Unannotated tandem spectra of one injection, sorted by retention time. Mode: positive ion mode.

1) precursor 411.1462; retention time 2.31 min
189.042 6
207.050 6
233.070 9
251.076 5
277.095 13
321.119 10
365.148 100
366.152 17

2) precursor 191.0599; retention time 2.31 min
90.062 7
134.975 15
147.032 30
161.047 4
167.977 10
169.048 11
173.006 8
174.975 16
174.993 14
178.993 8
182.055 14
191.063 100

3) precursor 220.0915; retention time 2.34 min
84.043 1
145.053 3
167.064 2
173.011 1
174.074 1
175.027 2
176.069 1
177.072 1
178.066 2
181.030 1
193.036 1
198.083 13
207.051 1
220.095 100

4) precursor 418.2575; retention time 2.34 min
133.085 10
145.085 5
195.122 7
401.236 100
402.240 17

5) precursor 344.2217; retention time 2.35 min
89.060 5
133.084 24
177.112 12
239.148 5
327.200 100
328.203 17
344.226 10

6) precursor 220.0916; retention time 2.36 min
132.050 1
145.050 1
154.056 3
154.110 1
167.063 3
170.075 1
171.035 1
176.070 5
180.026 1
193.034 1
198.082 13
200.084 1
207.052 1
220.095 100

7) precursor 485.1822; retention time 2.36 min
263.077 13
307.106 11
351.135 11
395.157 9
439.185 100
440.184 23
441.190 6

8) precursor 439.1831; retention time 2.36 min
173.160 57
207.057 61
220.098 55
222.084 42
240.053 52
263.074 100
267.076 39
304.083 51
317.103 41
345.227 37
355.915 62
399.877 54
401.242 37
437.202 86

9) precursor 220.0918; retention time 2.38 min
130.043 1
142.053 1
145.050 3
154.055 1
167.066 2
174.071 1
175.960 1
176.069 8
190.927 1
193.037 2
198.083 15
199.084 3
207.051 2
220.095 100

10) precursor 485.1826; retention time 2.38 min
189.043 6
219.058 4
233.069 5
263.077 10
289.097 5
307.104 8
351.132 6
395.157 14
396.162 4
439.183 100
440.185 17
441.178 4

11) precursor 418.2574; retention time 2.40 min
133.086 12
145.083 6
177.113 6
189.109 4
401.237 100
402.239 14
403.243 4

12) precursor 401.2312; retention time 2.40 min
89.060 19
101.059 14
133.086 100
145.084 25
163.099 16
177.111 62
189.113 48
195.121 37
207.121 12
233.141 17
239.153 13
251.157 10
295.171 20
357.213 10

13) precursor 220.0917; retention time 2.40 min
123.040 3
139.047 3
145.049 19
152.058 10
154.062 3
161.068 4
167.064 25
174.075 4
175.985 5
189.040 3
198.083 8
202.099 3
203.987 4
220.094 100

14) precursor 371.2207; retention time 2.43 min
89.059 27
133.085 56
133.119 2
177.112 36
178.114 3
221.140 4
239.146 5
283.174 8
327.203 7
371.226 100

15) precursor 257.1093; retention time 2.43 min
98.059 39
133.080 26
145.049 49
158.116 24
160.054 37
176.068 28
182.073 61
189.077 25
198.932 27
204.081 36
213.091 42
234.948 28
239.150 65
257.113 100

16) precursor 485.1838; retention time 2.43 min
115.036 29
205.091 42
263.079 40
314.848 57
319.914 31
368.893 30
371.232 77
393.836 34
424.226 28
439.179 100
441.187 30
457.325 37
464.871 39
483.230 34

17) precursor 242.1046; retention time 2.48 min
154.060 1
167.062 3
175.027 1
176.067 2
189.079 3
198.080 2
211.091 1
219.057 2
220.060 1
220.097 12
221.096 1
233.069 1
237.071 2
242.109 100

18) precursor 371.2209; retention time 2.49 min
89.059 84
133.084 100
134.082 13
157.919 18
177.111 57
179.121 13
181.051 15
221.134 26
243.894 13
265.167 21
283.176 18
286.078 19
309.192 18
369.218 16

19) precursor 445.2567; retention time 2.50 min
89.059 18
101.059 25
133.085 100
145.086 23
175.097 14
177.113 44
189.111 53
195.123 25
215.125 10
221.137 20
233.138 14
239.150 24
283.171 10
401.234 22

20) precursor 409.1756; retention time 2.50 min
120.079 41
211.062 43
214.066 40
338.936 47
348.258 37
351.891 43
380.907 41
388.895 40
390.888 41
394.206 45
394.247 78
399.654 38
406.899 40
407.186 100

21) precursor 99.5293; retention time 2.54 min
88.022 100
91.088 8
97.033 24

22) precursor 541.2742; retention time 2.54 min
129.070 23
175.985 25
181.050 26
184.057 23
256.959 33
387.849 26
424.795 23
447.902 31
461.283 29
479.241 34
507.494 100
510.519 24
523.480 27
539.248 23

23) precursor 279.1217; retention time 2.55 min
157.924 18
167.061 20
189.082 22
190.045 19
203.129 5
204.085 74
212.922 16
213.925 13
225.222 21
237.901 19
243.049 17
251.078 27
256.985 15
279.124 100

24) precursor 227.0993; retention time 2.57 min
161.064 10
174.070 2
183.076 9
189.043 4
196.084 2
205.089 31
207.054 5
227.102 100

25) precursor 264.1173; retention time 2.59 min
161.061 1
167.066 1
176.073 3
189.047 1
189.076 3
193.036 1
198.082 1
207.048 2
211.089 3
219.051 2
220.093 2
233.102 2
242.107 18
264.121 100

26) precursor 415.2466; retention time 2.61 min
89.059 76
131.069 9
133.083 100
175.097 7
177.110 63
177.137 10
221.135 24
239.145 11
265.161 8
283.172 11
327.201 15
371.241 11
399.223 7
413.223 8

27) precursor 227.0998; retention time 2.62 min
113.018 10
125.058 12
139.053 13
145.023 14
167.073 22
183.078 17
184.970 17
189.041 9
196.088 13
206.095 13
207.057 12
209.079 10
209.951 17
227.101 100

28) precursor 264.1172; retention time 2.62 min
152.058 15
154.057 10
157.081 8
159.080 14
161.064 19
167.064 100
189.031 11
189.048 14
189.080 58
198.081 26
211.089 9
230.937 10
237.061 9
242.108 34

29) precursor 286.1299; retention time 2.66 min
145.052 7
167.066 12
176.069 9
189.040 8
189.076 11
198.079 9
219.055 14
220.095 13
233.070 16
242.104 16
251.075 10
255.114 8
263.078 23
264.121 100

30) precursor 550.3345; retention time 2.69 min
89.058 5
133.085 23
177.110 13
481.261 29
482.267 8
503.247 4
533.315 100
534.320 27
535.319 5
550.342 73

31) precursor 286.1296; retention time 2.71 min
89.073 7
92.050 8
108.043 33
108.074 6
156.011 100
158.004 11
161.059 8
167.067 8
168.067 8
174.073 13
189.079 16
204.095 6
207.051 9
264.120 33

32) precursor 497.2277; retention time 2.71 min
369.928 9
388.866 7
394.817 10
411.431 10
438.242 7
442.481 7
446.359 8
450.833 8
453.538 9
472.853 7
482.266 11
488.992 7
495.240 74
497.235 100

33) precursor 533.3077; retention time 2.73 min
131.072 24
133.086 100
177.109 72
186.991 22
221.135 17
233.118 19
239.144 29
339.975 17
380.158 18
386.476 19
437.041 17
446.282 23
457.811 17
489.965 19

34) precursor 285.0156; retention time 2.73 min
92.050 6
108.044 43
156.009 100
161.062 11
167.063 17
169.140 7
174.068 5
175.027 6
189.073 13
211.087 14
216.054 6
216.886 6
239.129 7
285.017 92

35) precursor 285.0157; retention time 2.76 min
92.048 5
108.044 19
137.052 4
148.056 5
156.010 71
159.076 4
195.123 6
210.965 5
237.056 4
238.084 5
266.073 4
272.914 5
277.062 4
285.019 100

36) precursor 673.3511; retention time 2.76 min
191.112 87
235.043 68
341.996 75
345.095 76
365.354 75
463.499 71
474.943 79
493.899 97
506.290 100
550.894 60
599.330 71
612.428 90
624.800 63
653.403 60

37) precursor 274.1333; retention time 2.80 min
139.029 36
167.112 40
173.016 10
177.157 49
198.936 38
215.007 43
227.106 64
232.928 38
234.958 32
236.950 42
255.008 53
264.139 75
272.135 64
274.136 100

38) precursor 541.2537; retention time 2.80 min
123.111 24
168.065 20
181.048 42
231.082 21
314.999 27
341.856 24
343.092 24
354.049 23
378.690 34
480.482 27
481.258 26
507.493 38
517.000 24
539.270 100

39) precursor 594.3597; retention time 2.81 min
133.087 18
178.115 9
283.172 11
327.205 10
390.923 11
402.844 12
455.964 9
525.281 17
577.338 100
578.340 17
579.340 10
579.376 10
592.258 15
594.367 94

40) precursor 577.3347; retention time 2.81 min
87.043 60
133.087 100
145.086 66
207.028 56
221.135 84
284.174 80
341.852 71
352.111 56
383.222 71
417.144 64
513.492 66
536.599 79
561.779 66
575.218 63

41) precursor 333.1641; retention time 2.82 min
167.068 26
172.085 22
212.091 16
214.094 17
229.072 19
232.929 22
237.046 28
243.110 18
286.051 22
310.143 18
311.147 16
323.663 16
330.162 16
331.162 100

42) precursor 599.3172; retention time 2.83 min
156.059 9
179.115 12
382.456 12
418.219 10
433.113 11
467.826 8
471.496 9
485.072 8
494.014 10
514.800 9
516.267 10
533.927 8
581.778 10
599.325 100

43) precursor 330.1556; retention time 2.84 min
89.059 18
133.085 13
167.070 12
189.039 15
211.090 18
220.092 15
233.068 11
233.099 13
263.085 11
277.091 14
286.137 18
308.145 100
309.149 12
311.106 16

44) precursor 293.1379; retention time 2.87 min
89.060 4
133.083 2
189.042 3
196.088 3
207.053 3
218.097 5
227.106 1
233.068 5
240.110 3
249.117 2
251.076 4
271.130 14
277.097 3
293.142 100

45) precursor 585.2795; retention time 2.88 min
225.972 5
248.082 5
409.113 5
414.828 5
415.031 5
417.781 5
461.881 6
480.779 5
496.880 5
507.145 6
536.849 5
572.522 8
583.292 10
585.287 100

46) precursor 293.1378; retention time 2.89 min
89.062 42
157.080 100
161.068 60
174.067 45
177.062 45
187.069 32
197.111 49
214.071 35
223.018 34
226.104 39
234.023 42
271.129 65
282.070 46
291.224 33

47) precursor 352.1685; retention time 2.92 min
89.062 25
133.085 48
145.083 23
177.108 20
233.105 27
261.128 25
263.079 48
305.163 35
317.153 29
330.159 100
333.202 32
344.193 50
344.694 23
350.193 25

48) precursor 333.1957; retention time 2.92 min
89.060 100
133.085 91
135.089 14
145.086 36
155.101 14
177.111 58
215.128 22
221.029 14
233.071 21
236.147 14
239.147 16
283.173 22
298.868 19
327.204 27

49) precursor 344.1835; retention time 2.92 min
89.057 58
119.070 9
129.056 11
133.086 21
134.086 10
173.078 17
184.056 11
190.100 12
193.060 14
195.129 9
228.172 9
254.138 100
255.137 13
336.119 9

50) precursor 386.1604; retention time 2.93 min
124.049 15
181.046 18
189.040 37
191.065 14
207.048 14
233.060 21
271.127 14
277.093 18
297.104 14
321.120 14
332.846 13
363.165 100
363.666 98
370.882 16

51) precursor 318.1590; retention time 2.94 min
133.089 59
158.086 69
176.070 57
177.108 58
180.016 61
215.085 55
219.096 48
232.942 70
277.102 48
278.093 69
283.174 49
294.147 100
307.674 64
316.157 94

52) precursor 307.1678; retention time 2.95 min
89.060 78
124.991 15
131.071 17
133.085 100
144.077 40
166.088 15
177.109 78
181.048 14
188.105 24
193.031 16
212.928 14
239.141 18
283.171 36
305.157 60

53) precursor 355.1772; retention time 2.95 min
99.042 63
145.082 60
159.103 100
221.165 59
237.086 67
275.067 75
276.880 56
296.996 70
305.113 77
344.689 89
345.183 72
349.177 64
353.184 66
353.675 57

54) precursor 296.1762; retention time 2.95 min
89.060 62
91.062 10
107.067 19
133.085 100
133.111 8
156.098 11
164.104 9
177.112 39
202.108 9
216.127 8
259.059 8
287.949 9
293.191 11
296.178 9

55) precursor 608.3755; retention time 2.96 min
89.059 18
131.068 6
133.084 37
134.085 8
177.111 28
178.114 8
479.508 6
480.436 6
502.655 5
547.324 6
591.359 100
591.506 6
592.362 34
593.373 14

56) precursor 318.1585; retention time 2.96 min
181.047 62
193.070 75
194.065 67
229.140 75
237.057 49
239.066 76
244.884 52
263.113 77
264.110 52
273.188 64
292.964 68
299.153 73
305.103 85
311.093 100

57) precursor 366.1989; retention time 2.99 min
89.056 100
133.084 57
175.131 23
177.115 38
189.113 24
217.111 36
247.128 32
265.164 33
278.860 25
305.159 50
327.089 25
328.149 31
349.184 29
361.171 45

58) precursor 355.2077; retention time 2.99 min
89.060 99
107.071 30
133.085 100
134.089 44
145.064 24
208.103 24
230.925 27
237.069 24
251.150 40
258.155 33
335.154 24
335.658 27
349.190 23
353.199 36

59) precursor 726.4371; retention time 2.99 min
133.087 14
177.112 28
216.132 10
237.077 11
239.155 10
327.195 11
371.231 10
490.724 10
503.609 10
508.960 9
525.044 11
709.424 30
710.409 11
726.445 100

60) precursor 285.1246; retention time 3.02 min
133.082 44
137.095 77
143.090 71
161.096 52
211.067 50
239.155 70
241.038 54
248.944 72
249.169 37
267.145 53
283.169 100

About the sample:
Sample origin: Homo sapiens
Mass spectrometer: maXis
Sample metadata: extract: ethanol-water 1:1; method: C18 reverse phase, ESI positive, maXis; clinical group: healthy; material: facial skin swab
Title: Shiseido skin samples
